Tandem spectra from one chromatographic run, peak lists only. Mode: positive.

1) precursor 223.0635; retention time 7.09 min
56.9653:17
73.0472:12
81.0703:7
91.0573:13
131.0013:34
149.0119:100
167.0223:26
207.0322:16
209.0114:16
223.0639:14

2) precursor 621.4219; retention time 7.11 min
74.0969:100
97.8839:3
115.1482:4
147.1853:11
183.1623:54
185.1596:13
216.7627:18
216.7884:11
303.3131:7
303.3480:6

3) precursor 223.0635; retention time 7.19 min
56.9653:15
73.0472:14
81.0702:12
131.0016:42
149.0120:100
167.0222:26
172.0283:8
207.0321:12
209.0126:16
223.0627:30

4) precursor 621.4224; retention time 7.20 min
52.9345:4
74.0970:100
147.1860:9
183.1622:54
185.1590:10
216.7829:24
303.3344:8
391.9008:4

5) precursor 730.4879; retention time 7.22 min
74.0970:100
80.0734:5
88.8653:5
147.1853:15
183.1620:97
185.1587:22
290.7186:5
303.3388:11
550.8062:6

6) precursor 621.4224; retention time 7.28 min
66.0886:4
74.0970:100
145.0004:3
147.1853:11
183.1623:45
185.1593:11
216.8911:28
303.3318:8
534.9165:4

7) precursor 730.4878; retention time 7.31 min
74.0970:100
147.1846:14
183.1621:83
185.1594:19
303.3112:9
303.3433:8
350.9995:6

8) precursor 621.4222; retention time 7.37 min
74.0970:100
122.0835:4
141.9440:4
147.1855:11
183.1621:54
185.1594:9

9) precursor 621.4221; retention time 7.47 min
74.0970:100
145.9628:3
147.1855:12
183.1620:52
185.1595:14
262.3070:3

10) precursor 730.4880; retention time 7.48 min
74.0970:100
147.1734:5
147.1855:17
174.8107:5
183.1622:80
185.1582:15
310.2422:4
502.6776:4
619.2627:4
667.8382:4

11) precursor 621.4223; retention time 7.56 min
74.0970:100
147.1854:10
183.1622:59
185.1589:11
341.8841:4
511.9397:3
565.5705:4

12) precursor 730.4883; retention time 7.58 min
74.0970:83
81.0367:4
90.9145:5
147.1851:13
183.1623:100
185.1586:18
566.1915:5
579.1838:5

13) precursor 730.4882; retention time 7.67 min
74.0970:100
147.1856:15
183.1622:78
185.1591:13
188.8689:3
292.2249:4
303.3274:16
303.3577:5
351.6982:3
504.6955:4

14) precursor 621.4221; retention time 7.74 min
74.0970:100
106.9914:4
131.9495:4
147.1855:14
183.1622:70
185.1599:18
332.3228:3
441.8452:4
474.9310:4
512.1782:4

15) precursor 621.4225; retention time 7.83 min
74.0970:100
116.8679:4
147.1856:12
183.1623:63
185.1588:9
216.8812:34
303.3333:7

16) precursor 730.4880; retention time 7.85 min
74.0970:100
107.1453:6
147.1855:14
183.1621:96
185.1598:11
204.8709:5
217.2395:5
303.3103:7
303.3445:7
440.9654:5

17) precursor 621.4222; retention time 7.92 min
74.0970:100
147.0026:3
147.1855:11
183.1621:58
185.1591:13
216.8641:5
216.8899:18
240.7290:3
303.3217:6
389.6682:3

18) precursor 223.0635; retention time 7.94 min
56.9656:18
73.0474:11
91.0578:22
95.0858:9
131.0021:37
149.0121:100
167.0222:21
207.0325:11
209.0116:13
223.0626:23

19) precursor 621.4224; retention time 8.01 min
54.8947:3
74.0970:100
147.1853:9
163.9045:3
183.1622:54
184.1150:3
185.1590:12
216.7715:21
216.9646:3
303.3297:6

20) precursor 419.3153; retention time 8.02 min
50.0476:7
57.0706:53
71.0861:100
85.1016:48
97.9847:6
149.0233:85
299.9347:6
303.3182:15
303.3541:6

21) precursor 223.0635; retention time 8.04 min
56.9655:22
73.0474:15
81.0708:9
119.0708:8
131.0015:40
149.0121:100
167.0225:30
207.0328:18
209.0113:11
223.0636:29

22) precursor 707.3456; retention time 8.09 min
74.0970:9
224.2744:10
276.7090:7
412.2827:7
545.2950:32
707.3461:100

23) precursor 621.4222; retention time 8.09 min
74.0970:100
92.9395:3
147.1853:12
183.1621:57
185.1595:13
202.2308:4
214.1152:4
223.7401:7
372.7732:3
562.3677:4

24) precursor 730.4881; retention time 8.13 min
74.0970:93
147.1861:14
183.1622:100
185.1594:17
292.2285:6
507.7077:7
680.6789:6

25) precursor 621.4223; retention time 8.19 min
74.0292:3
74.0970:100
147.1850:9
183.1621:59
185.1592:15
221.0685:10
274.7288:4
274.9305:4
289.8753:3
584.1978:4

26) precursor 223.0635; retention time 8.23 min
56.9656:20
73.0475:14
91.0580:18
93.0549:10
131.0014:50
149.0121:100
167.0224:40
207.0328:9
209.0119:26
223.0640:33

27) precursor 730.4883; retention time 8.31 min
74.0969:97
147.1852:15
183.1621:100
185.1590:15
292.2306:5
294.2254:7
301.7472:6
303.3319:14
424.8415:6
606.5339:5

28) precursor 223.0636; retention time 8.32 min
56.9656:20
66.9515:9
73.0473:15
91.0579:18
131.0013:46
149.0123:100
167.0224:39
207.0333:15
209.0119:23
223.0640:29

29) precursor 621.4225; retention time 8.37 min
74.0970:100
147.1853:8
149.8540:3
183.1622:51
185.1582:14
221.0657:7
232.0490:3
361.0989:3
412.4675:3
619.7239:3

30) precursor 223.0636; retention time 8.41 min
56.9654:18
73.0473:12
91.0578:26
99.8881:9
131.0016:41
149.0120:100
167.0226:22
207.0315:15
209.0109:15
223.0645:19

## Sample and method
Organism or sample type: Synechococcus elongatus
Acquired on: Q Exactive HF
Preparation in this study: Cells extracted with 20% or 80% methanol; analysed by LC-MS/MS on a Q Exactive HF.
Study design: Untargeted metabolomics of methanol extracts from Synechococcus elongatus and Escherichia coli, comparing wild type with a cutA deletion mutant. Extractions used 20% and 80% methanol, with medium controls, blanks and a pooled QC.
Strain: PCC 7942
Genotype: cutA knockout
Extract: 20% methanol
Project: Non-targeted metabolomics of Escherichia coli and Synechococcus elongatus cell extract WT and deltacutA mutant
